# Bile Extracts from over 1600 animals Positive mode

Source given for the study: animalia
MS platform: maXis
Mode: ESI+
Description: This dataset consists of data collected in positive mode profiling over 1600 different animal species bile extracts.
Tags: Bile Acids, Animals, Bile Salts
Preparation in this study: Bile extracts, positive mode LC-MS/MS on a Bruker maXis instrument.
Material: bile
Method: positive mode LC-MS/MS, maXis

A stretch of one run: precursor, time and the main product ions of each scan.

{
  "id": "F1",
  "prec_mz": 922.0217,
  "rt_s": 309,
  "peak_list": [[922.0208, 1000], [544.3021, 67], [785.3751, 62], [790.0041, 60], [544.2522, 57], [545.2161, 54], [177.0106, 48], [497.3480, 48], [201.0689, 46]]
}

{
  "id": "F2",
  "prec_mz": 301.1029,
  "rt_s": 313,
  "peak_list": [[301.1051, 1000], [284.2927, 717], [204.1738, 394], [171.0648, 222], [163.0343, 182], [213.1485, 177]]
}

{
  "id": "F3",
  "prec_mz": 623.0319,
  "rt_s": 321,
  "peak_list": [[540.0071, 1000], [623.0321, 857], [477.9885, 380], [558.0182, 324], [475.9913, 227], [393.9691, 210], [455.9871, 171], [415.9716, 154], [413.9745, 150], [331.9530, 147]]
}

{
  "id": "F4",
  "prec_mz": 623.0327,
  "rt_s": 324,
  "peak_list": [[540.0058, 1000], [623.0337, 871], [477.9904, 394], [558.0178, 308], [393.9671, 235], [475.9922, 197], [455.9821, 178], [331.9520, 165], [413.9783, 143], [415.9714, 130]]
}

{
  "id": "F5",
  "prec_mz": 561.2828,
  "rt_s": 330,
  "peak_list": [[142.9382, 1000], [561.2846, 316], [148.0035, 88], [441.3363, 64], [528.3102, 61], [442.3383, 42], [142.9044, 39], [160.9506, 39], [144.9358, 28], [441.2859, 25]]
}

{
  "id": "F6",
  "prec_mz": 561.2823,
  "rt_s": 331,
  "peak_list": [[142.9390, 1000], [561.2803, 210], [441.3400, 69], [144.9362, 50], [526.3012, 48], [442.3375, 42], [148.0118, 40], [231.1740, 35], [370.1976, 32], [328.1656, 31]]
}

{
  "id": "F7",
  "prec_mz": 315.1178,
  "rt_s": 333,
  "peak_list": [[315.1186, 1000], [259.0497, 126], [287.1160, 61], [161.1418, 56], [130.9299, 53], [186.9758, 50]]
}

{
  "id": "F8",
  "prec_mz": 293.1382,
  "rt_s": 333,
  "peak_list": [[149.0232, 1000], [251.0464, 409], [153.0695, 107], [150.0282, 101], [252.0508, 80], [152.0640, 56], [233.0364, 48], [121.0264, 37], [175.0180, 27], [167.0367, 27]]
}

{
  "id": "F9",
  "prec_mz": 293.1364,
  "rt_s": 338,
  "peak_list": [[149.0232, 1000], [251.0457, 285], [121.0301, 125], [153.0701, 90], [251.0010, 81], [150.0281, 80], [252.0485, 63], [152.0591, 51], [131.0887, 51], [171.0939, 49]]
}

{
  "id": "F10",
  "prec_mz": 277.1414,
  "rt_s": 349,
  "peak_list": [[203.0700, 1000], [185.0586, 316], [204.0736, 142], [155.0528, 48], [186.0625, 46], [141.0697, 40], [129.0669, 34], [221.0786, 28], [128.0603, 22], [157.0660, 20]]
}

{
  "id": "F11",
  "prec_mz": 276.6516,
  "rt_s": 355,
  "peak_list": [[203.0706, 1000], [185.0585, 530], [175.0732, 155], [149.0278, 111], [204.0710, 111], [186.0623, 97], [221.0665, 74], [228.9760, 55], [157.0696, 53], [216.9713, 51]]
}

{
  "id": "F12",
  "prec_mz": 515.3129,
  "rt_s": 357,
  "peak_list": [[459.2484, 1000], [104.1079, 327], [313.2722, 206], [146.9812, 178], [312.2870, 76], [459.1540, 68], [460.2439, 61], [327.0819, 48], [464.2785, 43], [478.3265, 35]]
}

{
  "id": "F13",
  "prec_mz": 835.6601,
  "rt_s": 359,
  "peak_list": [[509.0852, 1000], [509.5869, 611], [518.0907, 427], [364.0598, 320], [518.5931, 276], [510.0883, 220], [373.0660, 213], [519.0950, 93], [355.0548, 80], [529.6000, 56]]
}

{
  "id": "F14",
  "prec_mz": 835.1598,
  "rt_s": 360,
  "peak_list": [[509.0855, 1000], [509.5876, 572], [518.0912, 444], [364.0603, 317], [518.5930, 260], [510.0886, 201], [373.0664, 200], [355.0557, 92], [519.0956, 88], [346.0520, 57]]
}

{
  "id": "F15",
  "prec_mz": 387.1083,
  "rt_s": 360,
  "peak_list": [[327.0753, 1000], [328.0793, 170], [233.0356, 142], [153.0697, 86], [251.0448, 80], [152.0607, 40], [229.0999, 32], [228.0922, 29], [329.0820, 21], [215.0241, 18]]
}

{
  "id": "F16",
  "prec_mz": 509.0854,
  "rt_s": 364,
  "peak_list": [[184.0719, 1000], [327.0773, 475], [364.0640, 302], [373.0658, 257], [343.0230, 152], [346.0510, 138], [401.0420, 110], [481.0143, 101], [325.0133, 98], [355.0493, 97]]
}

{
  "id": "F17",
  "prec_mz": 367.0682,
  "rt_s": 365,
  "peak_list": [[327.0756, 1000], [248.9814, 349], [233.0333, 278], [343.0244, 257], [251.0444, 229], [153.0688, 199], [266.9921, 184], [328.0793, 149], [152.0628, 122], [325.0106, 105]]
}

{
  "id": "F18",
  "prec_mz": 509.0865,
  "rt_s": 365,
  "peak_list": [[184.0738, 1000], [327.0773, 635], [364.0595, 506], [346.0495, 378], [373.0655, 374], [343.0243, 258], [401.0459, 199], [325.0054, 195], [355.0509, 174], [328.0801, 127]]
}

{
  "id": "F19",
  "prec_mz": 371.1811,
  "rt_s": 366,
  "peak_list": [[371.1808, 1000], [328.0795, 532], [327.0799, 280], [245.0816, 232], [329.0795, 121], [251.0388, 110], [229.0979, 103], [153.0705, 101], [152.0686, 89], [252.0494, 80]]
}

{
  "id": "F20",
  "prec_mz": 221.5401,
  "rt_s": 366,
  "peak_list": [[194.9549, 1000], [190.9649, 921], [102.9235, 856], [149.0256, 741], [147.1116, 426], [152.0602, 417], [153.0639, 347], [171.0933, 329], [172.9423, 324], [210.0363, 319]]
}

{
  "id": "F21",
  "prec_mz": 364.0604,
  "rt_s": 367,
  "peak_list": [[149.0227, 1000], [343.0222, 619], [327.0785, 469], [248.9846, 231], [127.1080, 224], [325.0167, 166], [328.0866, 155], [346.0402, 136], [288.9932, 129], [109.1025, 106]]
}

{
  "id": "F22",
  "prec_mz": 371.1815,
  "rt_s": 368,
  "peak_list": [[371.1794, 1000], [328.0799, 656], [327.0769, 308], [245.0817, 156], [153.0660, 131], [252.0463, 119], [234.0309, 113], [233.0377, 111], [343.0297, 96], [251.0443, 88]]
}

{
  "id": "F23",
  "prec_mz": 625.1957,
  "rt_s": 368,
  "peak_list": [[299.1242, 1000], [622.0288, 991], [623.0356, 338], [540.0072, 209], [300.1282, 176], [349.0595, 153], [245.0764, 139], [297.1092, 66], [558.0140, 61], [477.9851, 58]]
}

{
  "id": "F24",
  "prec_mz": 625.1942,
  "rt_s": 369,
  "peak_list": [[299.1234, 1000], [622.0305, 909], [623.0298, 297], [245.0774, 272], [540.0085, 209], [300.1276, 179], [349.0596, 96], [477.9873, 67], [558.0190, 60], [393.9713, 46]]
}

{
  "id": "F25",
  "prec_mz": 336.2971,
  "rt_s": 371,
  "peak_list": [[336.2994, 1000], [139.0740, 123], [126.0670, 117], [266.2866, 63], [140.0741, 38], [310.3215, 30], [227.1131, 29], [297.0597, 29], [313.2109, 29], [308.3012, 28]]
}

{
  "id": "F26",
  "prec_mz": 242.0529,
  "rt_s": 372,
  "peak_list": [[219.0341, 1000], [194.9521, 912], [212.9771, 620], [212.9573, 505], [172.9499, 422], [102.9274, 396], [230.9714, 391]]
}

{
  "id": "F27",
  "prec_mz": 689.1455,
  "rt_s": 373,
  "peak_list": [[363.0741, 1000], [349.0577, 745], [365.1335, 209], [364.0757, 207], [350.0626, 154], [366.1367, 38], [381.0832, 36], [367.0701, 29], [327.0765, 27], [328.0804, 25]]
}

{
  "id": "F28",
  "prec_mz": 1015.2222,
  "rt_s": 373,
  "peak_list": [[349.0578, 1000], [363.0737, 746], [350.0617, 202], [364.0767, 150], [367.0695, 43], [381.0850, 24], [351.0629, 23], [365.0793, 18], [390.0826, 13]]
}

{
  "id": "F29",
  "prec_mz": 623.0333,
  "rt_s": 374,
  "peak_list": [[540.0074, 1000], [623.0312, 926], [477.9886, 422], [393.9711, 298], [558.0123, 274], [455.9852, 253], [475.9960, 221], [413.9714, 177], [415.9724, 165], [351.9594, 156]]
}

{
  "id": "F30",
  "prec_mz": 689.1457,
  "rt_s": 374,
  "peak_list": [[363.0729, 1000], [349.0572, 657], [364.0773, 205], [350.0618, 131], [365.1340, 91], [342.0949, 32], [365.0843, 31], [381.0835, 31], [328.0805, 26], [327.0793, 26]]
}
